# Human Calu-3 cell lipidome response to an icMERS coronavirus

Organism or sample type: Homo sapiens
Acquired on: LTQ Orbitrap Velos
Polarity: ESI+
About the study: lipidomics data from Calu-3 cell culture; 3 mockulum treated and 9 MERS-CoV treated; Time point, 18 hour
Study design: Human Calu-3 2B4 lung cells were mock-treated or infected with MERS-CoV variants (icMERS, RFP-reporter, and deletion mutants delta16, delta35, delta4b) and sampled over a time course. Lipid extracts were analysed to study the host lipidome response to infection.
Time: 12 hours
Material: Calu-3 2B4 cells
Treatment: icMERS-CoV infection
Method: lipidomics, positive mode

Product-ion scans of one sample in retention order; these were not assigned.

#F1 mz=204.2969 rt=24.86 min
69.064 1
79.094 1
81.117 7
93.123 5
95.026 15
107.031 17
109.101 20
111.103 4
118.964 1
121.007 60
123.047 20
134.012 1
135.011 100
137.052 6
147.028 1
149.043 81
160.026 1
163.131 31
177.199 7
186.017 1

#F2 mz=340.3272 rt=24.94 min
82.973 9
95.098 15
121.007 11
136.857 13
149.123 16
193.160 14
200.099 19
209.101 20
219.142 16
237.189 10
242.221 14
248.273 9
251.236 8
252.183 8
265.322 19
266.296 18
267.290 16
270.227 21
298.328 22
322.272 100
323.283 72
324.293 10

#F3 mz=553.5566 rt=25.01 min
266.308 3
267.265 2
270.296 28
271.324 52
272.297 26
282.315 50
283.292 100
284.280 55
493.474 2
535.490 3
536.558 1
553.551 5

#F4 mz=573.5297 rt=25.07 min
292.214 7
295.223 2
304.281 16
311.151 2
312.330 6
425.509 3
426.732 3
432.737 6
433.892 100
441.268 3
485.409 6
488.156 2
489.236 2
499.266 2
500.303 2
511.379 3
513.503 3
514.404 7
538.418 5
555.479 18
556.458 20
557.440 5

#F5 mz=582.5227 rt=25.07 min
158.092 1
301.214 7
301.253 100
301.753 5
337.023 1
393.087 1
394.092 2
441.889 3
470.121 2
497.357 2
498.359 7
525.178 3
526.184 14
526.354 2

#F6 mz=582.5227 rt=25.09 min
301.210 18
304.243 3
371.140 4
442.083 100
442.936 2
448.329 1
497.549 1
498.382 6
519.293 1
522.535 3
523.449 2
525.226 4
526.272 26
527.284 4
564.515 4
565.560 2

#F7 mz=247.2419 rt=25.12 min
67.098 2
80.996 16
93.024 5
95.022 23
97.127 5
107.012 8
109.019 18
111.093 4
121.041 42
123.045 16
125.159 2
135.032 95
137.038 23
149.057 100
151.080 30
163.074 80
165.106 31
177.118 60
179.219 4
191.122 47
205.176 18
219.267 10

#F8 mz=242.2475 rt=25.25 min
102.046 1
142.128 1
169.210 2
178.197 1
183.238 1
184.161 1
187.074 1
189.111 1
196.020 1
200.129 1
205.221 1
207.046 6
207.820 1
210.153 1
224.076 7
225.254 15
226.066 1
242.245 100

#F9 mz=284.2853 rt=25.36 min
129.114 1
136.100 2
150.055 2
151.092 2
152.092 2
157.120 2
164.134 2
165.115 2
171.130 2
172.140 1
185.135 2
199.178 2
200.160 2
213.199 2
214.189 3
227.208 1
228.201 2
247.227 5
248.263 5
249.246 52
266.310 11
267.262 100

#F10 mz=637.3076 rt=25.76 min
184.073 1
337.024 2
353.188 6
356.203 2
393.086 7
469.119 1
525.179 22
581.241 100

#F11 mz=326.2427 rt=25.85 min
88.072 11
183.167 5
238.197 5
251.020 21
252.019 3
265.875 7
267.302 20
281.297 5
284.329 4
291.357 4
298.319 100
308.313 80
309.294 20

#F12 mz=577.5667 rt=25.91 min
260.187 3
265.276 4
270.324 5
282.212 23
291.267 5
295.145 4
296.237 100
297.189 3
298.290 6
308.191 39
360.212 10
363.200 3
492.157 4
493.255 5
517.405 6
518.447 3
519.500 4
542.655 4
559.479 49
560.580 23
561.501 4
569.106 27

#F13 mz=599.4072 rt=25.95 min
169.040 3
219.174 91
220.178 100
221.181 39
319.390 3
382.721 3
452.737 3
532.490 3
582.432 3
584.280 3

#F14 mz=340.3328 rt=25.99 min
74.098 6
110.118 6
136.070 7
151.055 7
164.146 10
177.063 9
194.187 7
221.258 9
225.231 9
228.288 10
241.239 6
242.258 12
257.178 6
275.299 6
280.328 15
281.263 15
296.216 11
305.381 12
309.299 15
322.331 100
323.211 36
325.118 10

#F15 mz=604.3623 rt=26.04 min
165.939 31
167.045 15
220.204 14
265.144 13
306.161 12
321.270 28
322.346 14
326.285 20
334.304 20
384.157 48
385.212 89
386.175 85
399.259 13
432.378 18
441.460 20
481.458 16
519.441 23
545.470 13
546.418 54
572.456 16
586.467 100
587.465 46

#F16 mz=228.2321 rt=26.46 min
81.080 1
88.097 4
95.037 3
97.090 2
102.112 5
109.039 1
111.077 2
113.069 1
116.029 3
128.053 1
129.065 1
130.117 2
137.097 1
151.063 4
155.174 2
169.162 1
175.081 30
186.178 2
192.230 3
193.107 81
210.071 19
211.138 100

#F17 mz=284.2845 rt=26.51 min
137.097 1
143.151 2
150.053 1
151.137 1
157.141 2
165.101 2
167.067 1
171.109 2
178.135 2
185.198 1
186.213 2
193.234 1
199.245 2
200.225 2
214.270 2
227.245 2
228.216 2
247.256 6
248.258 4
249.255 53
266.289 15
267.264 100

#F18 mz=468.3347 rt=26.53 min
164.921 1
294.316 55
295.319 45
296.323 100
312.326 15
313.330 12
314.333 35
392.291 1
393.296 4
394.299 13
450.325 14
468.335 11

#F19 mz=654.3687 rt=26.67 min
316.365 2
342.317 2
347.119 2
373.139 2
416.188 2
510.356 4
511.431 3
512.536 2
569.389 6
570.445 2
572.231 3
573.682 3
578.101 2
593.290 7
594.373 6
595.076 2
596.630 6
598.741 4
599.478 3
625.031 2
637.288 100
637.957 6

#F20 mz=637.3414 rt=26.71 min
165.031 14
229.100 2
239.084 2
241.063 7
297.125 11
337.024 3
353.188 100
393.087 7
469.113 1
469.158 1
525.164 11
525.227 20
581.230 19
581.288 83
637.343 97

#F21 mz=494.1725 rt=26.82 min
120.902 4
261.263 4
281.287 3
339.373 7
359.987 4
406.258 3
408.799 5
411.073 4
420.350 5
421.349 6
422.394 3
431.222 5
433.320 5
434.511 16
436.474 16
448.437 3
449.513 6
451.434 4
458.167 8
475.285 40
476.418 100
477.413 11

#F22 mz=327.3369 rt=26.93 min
131.047 3
169.055 2
175.046 7
177.105 4
207.129 3
239.294 4
243.217 15
250.972 34
251.956 3
253.117 6
255.191 10
267.199 5
268.337 5
281.287 5
282.290 10
283.314 2
285.302 14
292.309 5
299.302 19
300.276 3
309.318 100
310.340 37

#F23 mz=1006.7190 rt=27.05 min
241.142 33
273.137 28
277.218 100
291.176 66
295.177 68
333.288 23
351.291 73
365.228 31
423.391 21
515.367 38
517.519 34
531.432 22
535.497 41
549.504 30
553.509 24
571.486 21
623.593 33
627.654 53
641.561 92
645.575 37
659.579 63
989.711 58

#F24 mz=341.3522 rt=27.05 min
91.057 5
95.085 9
117.935 4
128.072 4
128.954 29
135.116 4
200.820 3
209.079 5
271.281 9
324.986 100
325.987 38

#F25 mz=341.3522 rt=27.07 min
99.055 10
111.057 8
211.162 8
221.219 12
225.251 14
229.184 9
243.150 11
255.313 11
267.334 16
279.209 10
281.230 13
282.316 23
283.343 26
285.222 14
297.214 10
299.366 20
300.243 10
306.324 9
323.287 78
324.381 100
325.066 94
326.121 43

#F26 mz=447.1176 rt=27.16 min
94.864 3
128.954 8
147.066 9
149.024 7
149.045 40
151.042 13
166.125 6
183.149 12
225.044 6
242.084 3
259.013 10
285.807 3
297.673 4
326.984 10
328.405 3
341.017 17
342.018 14
343.016 100
359.029 9
360.031 11
361.026 79
431.082 5

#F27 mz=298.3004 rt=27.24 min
129.064 2
150.113 1
151.149 2
164.105 2
165.128 1
166.125 2
172.137 2
185.144 1
193.194 1
199.137 2
200.218 2
207.193 2
214.218 2
228.225 2
242.231 3
261.261 4
262.275 3
263.274 49
280.299 8
281.272 100
282.096 1
298.298 22

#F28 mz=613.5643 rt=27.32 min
140.163 4
222.988 8
344.219 5
355.140 12
356.124 15
357.142 26
358.118 23
460.397 7
475.399 12
484.364 5
501.530 7
502.509 35
528.214 11
529.034 5
540.390 13
553.363 5
555.017 7
569.298 8
571.504 9
595.591 25
596.597 100
597.465 14

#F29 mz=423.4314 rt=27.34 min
123.140 1
135.075 1
140.038 100
141.156 5
151.085 1
191.170 2
227.159 1
259.111 2
326.353 1
341.265 2
349.369 14
363.243 4
365.301 2
367.396 2
377.441 3
378.338 2
405.381 40
406.453 7
407.338 2
415.211 1

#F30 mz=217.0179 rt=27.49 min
95.108 6
106.983 4
111.148 20
115.076 3
121.064 6
123.007 4
129.113 5
130.026 8
133.025 7
135.078 4
147.114 9
155.019 56
155.991 6
157.138 92
157.943 12
161.135 27
173.096 88
175.142 14
176.017 6
189.220 16
199.077 100
200.005 7

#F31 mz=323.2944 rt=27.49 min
95.085 44
97.101 27
109.101 78
111.117 18
113.060 100
123.081 42
123.117 68
127.076 25
137.096 33
137.133 61
141.091 23
151.112 20
151.148 52
155.107 26
165.128 24
165.164 24
179.143 21
179.179 17
193.195 19
277.290 30
305.285 27
323.292 66

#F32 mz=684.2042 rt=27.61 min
147.066 15
149.045 48
207.033 12
221.085 57
223.066 4
225.043 37
239.095 15
266.999 16
281.052 24
285.010 28
287.264 3
296.941 3
299.062 21
324.985 7
341.018 100
355.070 37
359.028 79
400.985 17
418.994 6
429.087 5
471.018 3
480.379 3

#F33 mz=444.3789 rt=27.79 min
248.166 7
253.164 10
272.077 7
300.251 42
311.230 46
330.004 7
340.685 16
359.039 10
359.938 10
362.275 7
384.284 20
385.340 20
386.239 15
388.342 16
399.279 17
402.258 8
409.231 9
413.354 10
414.243 7
426.419 93
427.458 76
429.103 100

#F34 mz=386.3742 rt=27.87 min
97.131 2
171.121 2
181.140 3
217.139 2
222.144 2
240.287 2
270.184 3
286.953 2
302.146 2
311.345 2
313.137 2
323.370 2
325.365 19
327.259 7
328.261 5
329.148 2
341.341 3
342.160 2
350.413 9
359.288 4
368.418 100
369.401 41

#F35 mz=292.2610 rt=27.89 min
97.093 14
122.156 8
123.065 10
128.956 9
145.090 11
165.194 8
177.190 9
179.185 8
196.237 9
204.247 8
207.045 32
230.102 8
233.207 10
234.242 15
235.179 12
236.183 15
248.259 13
251.224 9
263.233 8
264.233 8
274.333 100
275.276 62

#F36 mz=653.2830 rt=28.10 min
99.026 3
147.117 1
255.024 1
273.034 1
311.087 1
329.097 14
353.000 3
369.183 2
385.161 3
409.063 14
465.125 2
485.095 4
541.157 53
597.220 100
653.283 41

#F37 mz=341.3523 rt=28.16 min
123.112 13
137.133 6
139.002 6
209.054 12
211.004 7
257.053 10
263.173 6
265.158 6
267.247 23
268.102 6
269.185 12
277.230 9
281.343 10
282.345 7
285.195 20
287.264 6
299.330 19
305.281 8
313.335 22
314.313 21
323.233 100
324.275 53

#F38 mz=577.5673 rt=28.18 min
184.077 3
247.292 2
261.247 2
265.286 6
270.279 3
279.339 3
282.296 100
294.294 2
295.705 3
296.334 79
492.982 2
517.668 2
533.161 1
541.620 1
559.580 7
560.611 8
561.692 2
569.248 2
577.573 20

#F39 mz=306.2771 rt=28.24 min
136.110 1
138.117 2
149.124 1
179.179 2
180.112 1
193.083 4
194.137 1
201.179 1
207.143 2
215.024 1
220.164 2
222.157 3
247.168 2
248.288 4
250.188 2
250.964 3
260.170 1
264.152 2
271.303 4
288.262 16
289.196 11
306.273 100

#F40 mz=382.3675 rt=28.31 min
322.772 1
337.730 1
340.335 3
354.388 100
355.437 13
364.311 9
365.389 3

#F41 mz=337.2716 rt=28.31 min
95.086 4
97.101 3
98.104 1
109.101 4
111.116 3
123.116 3
135.117 2
151.148 2
181.927 1
233.134 1
279.095 1
289.096 1
307.281 2
327.014 1
337.272 100

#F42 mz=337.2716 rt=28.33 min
83.076 5
95.122 7
97.093 5
109.044 10
137.031 8
151.096 9
163.051 6
165.197 8
167.121 6
169.054 7
207.207 7
263.331 5
265.280 5
277.184 10
279.293 8
283.294 32
292.283 6
295.308 14
301.372 13
307.332 58
319.399 100
320.286 12

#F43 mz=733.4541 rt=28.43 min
184.064 100
185.164 33
405.195 30
563.349 23
604.350 25
609.007 13
617.692 17
628.119 25
635.508 14
648.368 45
649.104 14
671.225 14
673.440 52
675.487 59
689.529 14
690.945 22
698.539 43
701.644 22
705.123 22
711.844 16
715.481 48
716.547 100

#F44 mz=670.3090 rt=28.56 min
278.242 1
281.275 2
332.233 3
358.229 2
377.457 2
386.119 3
388.988 2
441.006 1
456.532 2
468.350 2
474.421 2
480.353 2
508.385 3
529.955 2
561.672 2
585.380 9
597.339 2
612.585 3
614.442 13
635.277 2
652.490 10
653.438 100

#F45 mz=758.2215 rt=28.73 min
147.066 9
149.045 28
167.057 5
184.073 100
188.826 4
221.085 36
223.064 4
225.044 13
239.095 11
281.051 73
285.011 8
295.101 4
299.062 59
326.967 5
341.018 44
355.070 53
359.029 38
415.037 57
429.089 25
475.004 6
503.104 13
533.018 4

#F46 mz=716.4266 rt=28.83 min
151.130 3
184.094 4
191.216 11
207.080 67
285.205 8
410.211 100
412.309 4
466.335 6
508.459 7
546.510 7
547.247 6
548.282 51
593.461 3
604.464 12
631.478 5
632.580 5
658.501 3
659.677 9
660.440 41
698.068 8
698.975 5
699.643 9

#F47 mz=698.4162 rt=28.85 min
191.085 3
220.997 9
283.271 2
295.104 6
296.284 1
318.175 2
323.229 1
369.103 7
443.195 3
452.174 17
473.696 2
506.363 2
508.282 37
516.862 2
586.283 11
600.574 5
638.439 2
642.334 100
643.212 2
653.464 2
680.492 4
681.380 7

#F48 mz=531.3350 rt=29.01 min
181.143 5
329.042 6
369.245 4
392.411 9
410.452 9
411.500 7
446.114 7
447.038 9
453.371 5
468.519 20
471.443 34
472.386 6
473.545 14
486.762 12
489.024 9
495.115 25
496.503 9
499.606 12
502.501 5
512.410 5
513.437 100
514.568 24

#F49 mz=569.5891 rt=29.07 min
128.954 4
132.852 2
164.920 4
167.210 2
186.941 2
192.938 2
197.824 2
227.764 2
261.122 2
284.295 55
285.298 100
286.302 50
331.209 2
346.660 2
391.890 2

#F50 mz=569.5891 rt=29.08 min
284.307 51
285.298 100
286.289 53

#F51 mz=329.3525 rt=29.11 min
98.984 100
112.928 10
137.056 12
168.049 9
168.217 10
174.993 15
209.099 13
218.811 9
226.886 25
235.253 10
255.123 11
273.105 10
284.145 9
288.964 10
299.316 24
301.329 43
311.315 25

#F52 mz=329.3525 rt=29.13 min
123.093 6
137.181 8
165.082 6
175.032 9
177.158 8
189.226 7
197.113 11
209.171 8
216.945 6
245.191 11
250.945 41
252.946 100
255.172 11
256.182 6
268.320 5
269.262 11
270.228 7
273.189 16
287.904 7
299.314 5
311.330 64
312.328 22

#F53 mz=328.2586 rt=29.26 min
113.059 2
147.013 1
175.127 2
177.029 2
202.046 1
212.250 2
243.067 1
250.992 7
252.191 2
253.038 14
255.247 2
268.216 2
273.110 6
275.278 2
282.172 3
286.296 2
292.107 2
298.355 12
300.346 100
301.165 2
310.301 73
311.216 16

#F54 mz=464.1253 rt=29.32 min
135.146 7
181.057 12
209.165 11
251.216 16
279.245 9
281.202 7
293.290 10
306.264 46
309.370 18
361.436 8
379.250 11
403.662 12
404.377 32
406.189 18
418.494 7
419.262 9
427.477 11
428.441 9
445.489 81
446.467 100
447.336 61
456.114 7

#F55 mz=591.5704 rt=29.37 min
126.951 3
183.847 5
306.302 40
307.259 100
308.249 60
401.372 5
406.388 4
503.501 8
504.398 5
506.254 5
507.120 16
510.265 3
519.895 6
530.522 4
531.495 15
532.586 3
533.505 10
547.375 4
555.561 6
557.433 3
573.591 32
574.555 27

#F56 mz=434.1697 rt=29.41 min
98.984 30
128.953 15
136.925 3
139.923 3
163.061 9
210.951 6
237.080 100
270.824 3
278.219 3
294.996 3
305.205 3
308.332 3
376.248 3
381.410 3

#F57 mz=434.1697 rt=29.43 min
129.059 1
166.130 1
212.872 2
236.999 29
290.148 1
311.034 2
320.991 4
322.103 3
322.934 9
324.043 1
324.962 5
328.270 2
346.222 1
350.167 4
375.373 1
376.399 2
377.339 4
385.108 100
389.392 2
415.303 6
417.303 27
418.397 1

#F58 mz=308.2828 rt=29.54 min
95.005 15
125.037 20
135.039 17
170.788 17
260.930 24
273.258 65
291.269 100

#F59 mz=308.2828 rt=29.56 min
83.042 4
95.094 3
97.062 6
109.094 3
123.149 5
133.164 3
151.065 6
163.030 4
165.070 8
168.127 4
180.218 4
184.239 5
210.180 5
212.126 6
226.215 7
238.216 4
249.215 4
252.175 3
265.095 4
273.334 14
290.255 45
291.271 100

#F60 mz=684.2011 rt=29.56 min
92.037 4
147.066 12
149.045 32
172.027 4
184.074 5
202.079 4
207.033 13
221.084 44
223.063 5
225.043 31
239.095 13
266.999 11
281.051 20
285.009 19
299.061 11
341.018 100
355.070 53
359.029 71
400.985 19
418.992 4
429.088 22
564.196 4
